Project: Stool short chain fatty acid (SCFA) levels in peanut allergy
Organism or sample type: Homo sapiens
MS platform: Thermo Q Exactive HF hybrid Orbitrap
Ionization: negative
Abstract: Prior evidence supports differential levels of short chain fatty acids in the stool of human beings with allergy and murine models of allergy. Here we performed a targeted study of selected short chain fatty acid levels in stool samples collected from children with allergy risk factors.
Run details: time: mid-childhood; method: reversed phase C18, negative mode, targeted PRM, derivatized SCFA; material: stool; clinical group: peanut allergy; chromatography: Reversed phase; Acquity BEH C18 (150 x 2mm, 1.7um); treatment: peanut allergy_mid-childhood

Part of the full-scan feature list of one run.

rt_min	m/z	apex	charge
6.06	168.8355	5.7e3	-
6.07	186.9387	6.7e3	-
6.07	284.0890	1.4e4	-
6.07	180.8123	7.7e3	-
6.07	198.8851	5.8e3	-
6.07	242.8750	5.3e3	-
6.07	358.8612	5.3e3	-
6.08	217.1079	7.7e3	-
6.08	196.8942	5.6e3	-
6.08	286.9124	6.4e3	-
6.08	266.9947	5.1e3	-
6.09	166.9259	1.3e4	-
6.09	191.9311	6.7e3	-
6.09	202.9179	6.1e3	-
6.09	237.9244	5.4e3	-
6.09	375.8439	5.4e3	-
6.09	201.1128	5.3e3	-
6.09	430.9288	5.2e3	-
6.09	207.9840	5.0e3	-
6.09	309.8798	2.1e4	-
6.09	174.9961	1.5e4	-
6.09	235.9900	1.0e4	-
6.09	363.8699	8.9e3	-
6.09	160.9145	8.4e3	-
6.09	352.8729	6.1e3	-
6.09	220.9237	5.9e3	-
6.09	268.9208	5.7e3	-
6.09	181.9313	5.4e3	-
6.09	185.9155	5.3e3	-
6.10	171.8312	7.9e3	-
6.10	272.8901	6.6e3	-
6.10	391.8972	6.0e3	-
6.10	314.9242	5.9e3	-
6.10	239.1288	5.7e3	-
6.10	213.0377	5.4e3	-
6.10	240.9940	1.3e4	-
6.10	339.9085	1.2e4	-
6.10	273.9236	5.9e3	-
6.10	168.9195	5.5e3	-
6.10	284.8863	5.5e3	-
6.11	389.8920	6.7e3	-
6.11	314.8741	5.1e3	-
6.11	249.9049	9.4e3	-
6.11	255.0333	8.2e3	-
6.11	194.9365	5.0e3	-
6.12	160.9141	8.3e3	-
6.12	166.9071	5.6e3	-
6.12	383.8518	5.6e3	-
6.12	468.8972	5.3e3	-
6.12	356.0480	5.0e3	-
6.12	334.0661	2.7e4	-
6.13	259.9094	5.2e3	-
6.13	153.9959	8.4e3	-
6.13	324.0372	5.5e3	-
6.13	273.1347	5.1e3	-
6.14	261.1346	1.1e4	-
6.14	180.9292	8.5e3	-
6.14	216.0129	5.2e3	-
6.14	174.9976	1.2e4	-
6.14	235.9921	8.0e3	-
6.14	241.1081	6.4e3	-
6.14	226.9001	5.4e3	-
6.15	252.0990	1.4e4	-
6.15	243.0298	7.6e3	-
6.15	168.9481	7.3e3	-
6.15	351.9013	7.3e3	-
6.15	323.1000	6.7e3	-
6.16	207.8773	5.4e3	-
6.16	197.8075	5.4e3	-
6.16	191.9293	5.2e3	-
6.16	174.9140	1.5e4	-
6.16	291.0739	7.5e3	-
6.16	264.9287	6.8e3	-
6.16	196.8942	5.5e3	-
6.16	388.8744	6.2e3	-
6.17	160.9144	1.1e4	-
6.17	239.0924	6.6e3	-
6.17	193.9262	5.8e3	-
6.17	168.8355	5.7e3	-
6.17	309.1480	5.5e3	-
6.18	171.8312	6.5e3	-
6.18	180.8124	5.8e3	-
6.18	175.0605	5.8e3	-
6.19	468.8973	5.8e3	-
6.19	345.9020	5.1e3	-
6.19	236.9122	5.0e3	-
6.19	164.8948	5.2e3	-
6.20	163.0393	7.5e3	-
6.20	318.8752	6.6e3	-
6.20	384.8941	5.9e3	-
6.20	168.9231	5.4e3	-
6.20	241.1082	5.4e3	-
6.20	295.9055	5.1e3	-
6.20	367.9069	5.0e3	-
6.20	235.8612	1.0e4	-
6.20	263.8896	6.9e3	-
6.20	219.8624	6.2e3	-
6.21	168.9479	8.0e3	-
6.21	423.0081	6.7e3	-
6.21	406.0920	5.7e3	-
